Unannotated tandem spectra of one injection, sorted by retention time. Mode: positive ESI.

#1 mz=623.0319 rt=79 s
strong [over 15%]: 393.9627,455.9824,475.9902,477.9846,540.0037,558.0147,623.0314. weak [up to 15%]: 269.9213,289.9300,290.9135,331.9424,333.9393,351.9512,353.9486,373.9544,413.9700,415.9653,457.9781,478.9867,541.0057.

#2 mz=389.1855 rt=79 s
strong [over 15%]: 387.1702,389.1855. weak [up to 15%]: 105.0394,107.0535,109.0354,119.0567,138.9781,161.1066,163.0497,171.0152,221.0998,235.0768,235.1099,247.0788,247.1131,249.0972,259.1163,261.0960,263.1100,265.1243,271.1154,289.1269,291.1122,291.1443,303.1429,331.1395,331.1825,333.1555,341.1731,343.1734,345.1912,347.1683,371.1723,372.1780,373.1553,373.1903.

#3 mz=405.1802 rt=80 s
strong [over 15%]: 347.1308,359.1785,403.1596,403.2061,405.1816. weak [up to 15%]: 121.0355,123.0534,177.0676,191.0489,191.0829,195.0113,219.0801,221.0608,223.0799,225.0635,229.0220,231.0797,247.1142,249.0615,259.0750,263.1086,265.1355,279.1025,305.1242,307.1353,315.1418,345.1611,347.1740,357.1543,361.1949,373.1561,373.1948,375.1646,385.1509,387.1688,389.1855.

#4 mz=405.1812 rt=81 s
strong [over 15%]: 387.1693,403.1649,405.1792. weak [up to 15%]: 109.0351,137.0677,149.0712,151.0505,167.0443,175.0015,177.0669,185.1107,203.1274,205.0624,207.0478,215.0392,219.0818,221.0598,245.1015,247.0733,249.0943,251.1077,267.1598,289.1261,291.1104,305.1229,319.1378,345.1529,347.1333,357.1944,359.1785,361.1534,373.1483,373.1900,375.1630,389.1801,403.2019.

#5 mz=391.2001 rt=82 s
strong [over 15%]: 389.1850,391.2014. weak [up to 15%]: 79.0208,107.0554,121.0360,121.0719,151.0479,162.0402,163.0470,168.0720,191.0853,193.0661,195.0158,207.0789,217.0999,219.0829,247.1138,249.0945,251.1072,263.1104,275.0468,287.1398,291.1072,291.1421,331.1400,332.1434,333.1572,345.1594,345.1979,347.1720,361.1890,371.1720,373.1880,374.1970,375.2058,389.2414.

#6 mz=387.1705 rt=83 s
strong [over 15%]: 105.0392,131.0578,331.1408,371.1783,387.1698. weak [up to 15%]: 93.0362,95.0170,107.0180,107.0574,109.0722,119.0575,135.0889,139.0491,159.0600,159.0972,163.0514,163.0918,164.0901,177.0721,177.1025,185.0762,189.1064,197.0250,203.0454,207.0830,223.0442,247.0789,261.0965,273.0890,287.1087,289.1248,309.1238,327.1862,329.1232,369.1578,385.1510.

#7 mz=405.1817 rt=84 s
strong [over 15%]: 387.1687,403.1645,403.2032,405.1806. weak [up to 15%]: 109.0342,129.0437,134.0078,147.0540,175.0531,181.0654,201.0659,203.0860,205.0614,219.0838,221.0906,223.0739,233.0651,247.0749,249.0916,259.1086,263.1113,275.1099,277.0970,279.1106,289.1263,303.1097,307.1377,319.1442,331.1730,345.1553,359.2106,361.1835,373.1500,373.1890,375.1700,389.1918.

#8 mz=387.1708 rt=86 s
strong [over 15%]: 124.9644,125.0309,149.0681,261.0943,263.1068,331.1407,371.1748,387.1693. weak [up to 15%]: 107.0540,115.0218,123.0530,133.0745,139.0508,146.0425,147.0947,163.0918,167.0522,175.0867,177.0673,179.0872,191.0521,193.0595,201.1052,203.0840,209.0306,221.0281,229.0600,231.0789,247.1137,255.0746,257.0590,259.0722,263.0733,345.1588,385.1584,385.1952.

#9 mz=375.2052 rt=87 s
strong [over 15%]: 247.1166,277.1270,319.1400,373.1895,375.2049. weak [up to 15%]: 121.0736,130.9763,148.9895,163.0481,165.0699,171.0917,179.0847,181.0670,184.1079,189.0677,191.0455,191.0861,201.1079,203.0812,207.0811,211.1327,221.0591,247.0692,248.1217,278.1315,303.1034,315.1744,317.1614,331.1727,341.1192,345.1600,355.1790,357.1559,357.1971,359.2082,373.1564.

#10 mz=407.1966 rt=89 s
strong [over 15%]: 389.1837,405.1824,407.1961. weak [up to 15%]: 107.0544,111.0131,123.0521,177.0674,191.0866,217.0544,227.0483,233.0963,235.1181,239.1097,245.0530,251.0772,262.0982,263.0673,263.1078,279.1054,289.1287,307.1408,319.1388,331.1132,333.1540,345.1563,345.1885,347.1750,361.1508,361.1871,373.1899,375.1646,375.2008,377.1824,387.1625,389.2221,391.1971.

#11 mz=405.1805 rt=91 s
strong [over 15%]: 389.1864,403.1661,403.1996,405.1800. weak [up to 15%]: 131.0585,145.0777,151.0526,159.0901,163.0518,164.0574,165.0677,175.0510,189.0711,191.0840,207.0803,223.0738,233.0968,251.1124,267.1573,277.1305,279.1049,303.1494,305.1281,307.1119,317.1244,331.1785,333.1566,347.1434,357.1870,359.1772,359.2118,360.2158,361.1884,375.1667,387.1773,387.2004.

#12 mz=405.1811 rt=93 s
strong [over 15%]: 359.1723,359.2134,403.1672,403.1965,405.1796. weak [up to 15%]: 93.0360,109.0344,113.0307,119.0555,137.0692,149.0714,163.0492,179.0492,189.0648,191.0444,193.0327,197.0274,203.0821,219.0811,223.0777,233.0990,235.0768,247.0766,249.0969,261.0959,277.1271,303.1081,308.1400,313.1333,313.1658,333.1552,341.1569,357.1878,375.1633,387.1703,389.1864.

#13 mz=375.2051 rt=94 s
strong [over 15%]: 277.1261,319.1402,373.1906,375.2038. weak [up to 15%]: 81.0353,93.0379,111.0503,130.9748,133.0755,147.0903,148.9861,159.0916,197.1124,199.0074,199.1291,205.0624,207.0812,213.1038,219.0797,221.0584,246.1057,247.1137,251.1077,257.1116,278.1320,289.0566,290.1268,303.0880,315.1674,317.1581,333.1604,334.1633,335.1777,357.1615,357.1884,373.1539.

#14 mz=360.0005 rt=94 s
strong [over 15%]: 105.0379,107.0544,109.0731,135.0552,137.0682,145.0742,147.0908,151.0845,161.0732,161.1097,165.0307,173.1069,177.0299,183.0869,186.0845,189.1040,205.0657,213.1119,215.0439,215.1243,217.0961,219.0806,235.1066,245.1391,256.0893,259.1122,263.1093,275.1118,310.9066,315.1425,315.1785,317.1594,343.1750,357.1574,357.1926,358.1936.

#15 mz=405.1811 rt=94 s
strong [over 15%]: 247.1167,347.1729,359.2098,403.1654,405.1806. weak [up to 15%]: 105.0382,130.9754,135.0928,157.0807,161.0752,165.1075,168.9964,192.0854,201.1076,205.0647,207.0817,211.0561,219.0836,221.0608,225.0989,231.0810,239.1649,275.1132,275.1436,305.1240,307.1388,341.1620,341.1987,345.1529,360.2105,361.1935,373.1472,373.1846,387.1755,387.2071,389.1835.

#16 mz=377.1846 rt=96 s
strong [over 15%]: 277.1261,319.1383,375.1737,375.2050,377.1846. weak [up to 15%]: 95.0168,97.0322,109.0350,123.0134,130.9749,133.0730,137.0331,137.0681,145.0728,147.0559,147.0912,157.0405,161.0699,163.0854,179.0452,187.0548,191.0154,231.1186,235.0807,247.1137,248.1164,249.1012,251.1121,278.1323,299.1508,317.1595,320.1404,331.1789,339.1808,357.1965,361.1933.

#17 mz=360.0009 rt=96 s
strong [over 15%]: 109.0337,121.0365,123.0548,131.0576,133.0363,133.0733,135.0560,143.0607,145.0741,147.0553,147.0915,159.0927,163.0505,165.0676,173.1079,177.0671,179.0152,183.0930,187.0554,213.1506,225.0682,229.1052,247.1178,260.1247,263.1110,301.2052,317.1596,329.1180,329.1721,338.8931,341.1998,342.1641,343.1741,345.1610,357.1925,358.1969.

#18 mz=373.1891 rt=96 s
strong [over 15%]: 247.1120,371.1743,373.1892. weak [up to 15%]: 84.9261,95.0547,100.9393,120.9487,165.0715,191.0882,203.0836,207.0776,225.0262,231.0814,247.9194,250.0618,275.9330,277.1264,285.9292,291.1457,309.9405,311.9353,315.1492,329.1616,355.1797,357.1910,371.2084.

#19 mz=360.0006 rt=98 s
strong [over 15%]: 99.0128,119.0581,121.0720,133.0735,145.0740,147.0895,149.0714,153.0661,163.0501,165.0693,173.1108,177.0701,179.0811,187.0908,188.8977,197.1112,199.0943,209.0795,215.1230,219.0839,219.1201,221.0970,227.1279,231.0386,233.0621,245.1010,261.1303,299.1491,301.1300,309.0891,317.1590,332.8827,343.1749,357.1573,357.1913,358.2057.

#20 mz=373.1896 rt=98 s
strong [over 15%]: 373.1906. weak [up to 15%]: 58.9242,137.0714,177.0644,196.0742,217.0395,219.0770,245.0963,247.9192,261.1247,277.1269,313.9337,317.1595,329.1584,355.1746,355.9478,371.1708,371.2093.

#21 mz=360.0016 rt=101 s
strong [over 15%]: 317.1619,318.1644,357.1939. weak [up to 15%]: 91.0227,109.0713,119.0578,123.0500,133.0734,137.0689,139.0614,141.0420,149.0712,159.0956,167.0344,169.0597,180.0589,185.0721,188.8952,189.0697,205.1010,217.1042,249.1043,254.1751,271.9194,297.0988,315.1752,323.1796,343.1395,343.1785,345.1605,358.1971.

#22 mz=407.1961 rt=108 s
strong [over 15%]: 138.0382,189.0694,389.1870,405.1844,407.1971. weak [up to 15%]: 105.0383,109.0715,133.0731,135.0199,142.9715,149.0741,165.0692,172.9927,177.0660,203.0429,205.0404,219.0816,220.1241,233.0989,235.0777,249.0937,251.1102,263.1113,265.1257,279.1055,303.1117,307.1392,347.1701,359.1775,361.1610,361.1929,375.1661,387.1656,387.2183,391.1993,404.1719.

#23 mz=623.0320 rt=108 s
strong [over 15%]: 393.9628,455.9825,475.9897,477.9847,540.0036,558.0147,623.0317. weak [up to 15%]: 269.9222,287.9340,289.9301,331.9420,333.9373,351.9503,353.9466,413.9694,415.9654,457.9777,478.9818,541.0073,559.0168.

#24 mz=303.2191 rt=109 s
strong [over 15%]: 93.0374,95.0534,105.0391,107.0556,119.0565,121.0728,131.0577,133.0737,135.0907,142.0508,143.0592,145.0758,147.0556,147.0906,149.0700,149.1064,151.0874,157.0777,159.0926,161.1085,163.0883,169.0782,171.0939,173.0726,173.1092,183.0942,185.1115,187.1273,197.1119,199.1285,201.1432,211.1292,213.1445,227.1611,285.2057,303.2178.

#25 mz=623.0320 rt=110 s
strong [over 15%]: 393.9626,455.9832,475.9892,477.9851,540.0033,558.0148,623.0316. weak [up to 15%]: 269.9210,289.9311,331.9433,333.9384,351.9507,353.9468,395.9573,413.9695,415.9661,457.9785,541.0071.

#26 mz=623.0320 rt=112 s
strong [over 15%]: 393.9638,475.9885,477.9847,540.0037,558.0159,623.0316. weak [up to 15%]: 287.9345,289.9307,331.9422,351.9503,353.9464,373.9559,395.9577,413.9693,415.9658,455.9828,457.9783,541.0060.

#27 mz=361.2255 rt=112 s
strong [over 15%]: 359.1768,359.2068,361.2255. weak [up to 15%]: 91.0215,93.0377,105.0426,109.0349,119.0556,123.0151,123.0523,135.0514,145.0745,147.0519,149.1064,153.0666,159.0893,161.0733,171.0560,174.8789,177.0672,181.0332,183.0947,186.9819,197.0787,199.1268,201.1067,215.0903,217.0635,229.1389,231.1184,233.9513,235.0956,263.1069,303.1802,311.0109,343.1806.

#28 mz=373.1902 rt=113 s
strong [over 15%]: 247.1134,371.1765,373.1882. weak [up to 15%]: 91.0204,109.0326,121.0743,145.0744,149.9232,167.9788,177.0651,190.0736,191.0833,247.0735,247.9145,248.1127,287.9359,297.9777,317.1209,317.1618,355.1787,357.1548,357.1921,371.2048.

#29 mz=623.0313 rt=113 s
strong [over 15%]: 393.9635,475.9893,477.9848,540.0036,558.0157,623.0315. weak [up to 15%]: 269.9229,289.9295,329.9479,331.9429,351.9498,395.9596,413.9690,415.9653,455.9831,457.9776,478.9794,541.0068.

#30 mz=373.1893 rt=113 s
strong [over 15%]: 247.1143,371.1734,373.1888. weak [up to 15%]: 100.9407,107.0537,109.0363,157.0768,163.0500,165.0680,173.0734,187.0111,207.0815,247.9137,270.9068,285.9422,297.9766,329.1662,333.1578,345.1610,353.9495,355.9470,357.1984.

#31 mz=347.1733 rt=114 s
strong [over 15%]: 107.0548,133.0744,137.0699,145.0758,157.0772,347.1718. weak [up to 15%]: 84.9279,95.0511,109.0690,119.0571,121.0716,122.0439,124.0561,125.0336,131.0581,135.0531,142.0501,143.0602,147.0180,147.0546,149.0718,159.0570,161.0716,163.0490,163.0886,165.0674,173.0721,173.1109,177.0706,193.0621,195.0088,199.0897,200.0974,215.1207,231.1194,241.1408.

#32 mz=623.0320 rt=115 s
strong [over 15%]: 393.9628,455.9825,475.9903,477.9846,540.0039,558.0146,623.0317. weak [up to 15%]: 289.9296,290.9138,329.9473,331.9434,351.9500,353.9449,373.9566,395.9595,413.9700,415.9659,457.9790,541.0073.

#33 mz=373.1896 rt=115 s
strong [over 15%]: 247.1139,373.1903. weak [up to 15%]: 119.0571,120.9500,135.0900,137.0687,151.0888,161.0735,163.0485,164.0559,175.0523,245.9199,247.9176,271.9158,277.1243,297.9784,313.9266,315.1441,343.1432,355.1784,355.9543,371.1750,371.2043.

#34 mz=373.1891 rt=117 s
strong [over 15%]: 275.1489,371.1697,373.1895. weak [up to 15%]: 81.0359,107.0572,133.0741,137.0665,159.0915,179.0159,229.9038,235.1155,245.0980,247.1185,252.9254,259.1511,271.9156,273.1298,275.1144,285.9361,297.9742,306.9860,331.1461,355.9442.

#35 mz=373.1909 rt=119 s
strong [over 15%]: 247.9143,355.1805,371.1754,373.1881. weak [up to 15%]: 100.9370,117.0429,119.0571,121.0729,136.9671,149.0365,156.9918,161.0710,212.8968,228.9573,243.9221,245.0956,247.1137,249.1261,275.1129,297.9775,307.9786,343.1826,357.1813.

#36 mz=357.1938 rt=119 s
strong [over 15%]: 91.0197,105.0400,127.0117,127.0478,131.0555,137.0697,139.0471,160.9070,177.0715,181.0360,187.0925,189.0228,233.0956,237.0677,239.0399,355.1799,357.1936. weak [up to 15%]: 119.0549,124.0549,149.0706,157.0767,163.0509,207.0374,293.1142.

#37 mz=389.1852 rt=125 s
strong [over 15%]: 387.1683,389.1860. weak [up to 15%]: 95.0165,119.0561,133.0699,136.0600,149.0690,151.0514,171.0941,173.1174,177.0201,177.0630,179.0873,185.1109,191.0462,207.0800,209.0900,231.1201,233.0984,235.0753,247.1130,259.1143,263.1125,267.0718,276.9785,288.9832,312.8967,317.1604,331.1315,331.1784,333.1562,343.1820,370.1513,371.1763,373.1926,374.1882.

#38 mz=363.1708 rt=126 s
strong [over 15%]: 97.0329,361.1882,363.1686. weak [up to 15%]: 93.0372,105.0402,109.0350,111.0498,119.0558,121.0724,131.0585,133.0754,135.0537,141.0424,142.0545,145.0742,147.0534,149.0704,153.0674,159.0564,159.0912,161.0721,163.0837,165.0684,171.0960,173.1116,177.0680,179.0781,185.1090,187.0898,189.0713,201.0671,211.0503,213.1101,225.1456,277.1008,325.2221.

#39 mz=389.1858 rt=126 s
strong [over 15%]: 387.1699,389.1840. weak [up to 15%]: 120.9517,159.0959,161.0726,165.0640,168.9942,173.1107,177.0685,195.0774,197.0279,197.1173,205.0148,213.1102,221.0638,223.1089,235.0766,245.0986,249.0560,250.1014,263.1114,265.0898,273.0818,305.0953,331.1826,341.1647,345.1564,345.1957,347.1718,359.1765,369.1628,371.1441,371.1729,372.1780,373.1900,373.9546.

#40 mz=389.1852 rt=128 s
strong [over 15%]: 387.1698,389.1864. weak [up to 15%]: 111.0526,133.0758,137.0674,151.0473,153.0030,155.0602,163.0482,165.0640,203.0387,203.0841,205.0336,207.0798,217.0625,221.0745,223.0751,230.0767,233.0970,235.0716,261.0957,261.1339,263.1109,273.1008,275.1161,289.1255,329.1592,331.1341,331.1725,333.1578,345.1973,355.9454,359.1576,361.1872,370.1651,373.1880.

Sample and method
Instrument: maXis
Extract: dichloromethane-methanol (1:1)
Method: C18 reverse phase, ESI positive, maXis
Run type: standard
Project: Sarcophyton coral samples from Palau
Keywords: coral
